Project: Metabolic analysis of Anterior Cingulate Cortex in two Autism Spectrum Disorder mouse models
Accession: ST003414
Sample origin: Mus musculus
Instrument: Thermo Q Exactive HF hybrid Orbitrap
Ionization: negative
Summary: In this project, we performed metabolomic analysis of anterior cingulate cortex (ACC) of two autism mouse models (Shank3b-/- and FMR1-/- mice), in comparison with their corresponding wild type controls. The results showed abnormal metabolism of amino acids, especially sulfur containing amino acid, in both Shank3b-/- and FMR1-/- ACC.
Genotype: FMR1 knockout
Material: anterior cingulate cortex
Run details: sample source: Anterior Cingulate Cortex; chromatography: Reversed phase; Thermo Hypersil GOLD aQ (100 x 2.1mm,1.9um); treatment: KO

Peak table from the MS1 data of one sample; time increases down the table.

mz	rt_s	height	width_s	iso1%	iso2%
790.563	859	8.6e5	50	52	-
865.581	859	2.3e5	16	-	-
868.690	859	2.0e5	27	-	-
845.612	859	1.8e5	21	-	-
568.511	860	6.6e5	6	-	-
658.420	860	6.0e5	5	-	-
154.823	860	3.6e5	4	-	-
627.381	860	2.7e5	17	-	-
508.136	860	2.0e5	16	-	-
519.157	860	2.0e5	14	-	-
346.247	860	1.8e5	18	-	-
490.126	860	1.7e5	33	-	-
321.296	860	1.6e5	5	-	-
134.993	860	1.6e5	36	-	-
450.264	861	1.0e6	6	23	-
309.205	861	1.0e6	5	-	-
481.237	861	9.3e5	6	26	-
668.195	861	8.2e5	5	49	-
1137.546	861	7.4e5	4	69	-
333.227	861	6.0e5	4	-	-
563.418	861	5.8e5	4	-	-
142.071	861	4.9e5	6	-	-
409.246	861	4.9e5	34	-	-
625.188	861	4.6e5	5	-	-
846.624	861	4.2e5	21	-	-
466.127	861	3.9e5	20	-	-
142.319	861	3.9e5	4	-	-
293.213	861	3.7e5	7	-	-
102.560	861	3.6e5	4	-	-
894.462	861	3.2e5	7	-	-
403.164	861	3.2e5	4	-	-
327.127	861	3.1e5	4	-	-
1093.555	861	3.0e5	5	-	-
404.162	861	3.0e5	5	-	-
115.916	861	2.8e5	18	-	-
624.189	861	2.7e5	5	-	-
332.230	861	2.4e5	4	-	-
492.123	861	1.8e5	20	-	-
142.322	861	1.7e5	4	-	-
548.149	861	1.4e5	28	-	-
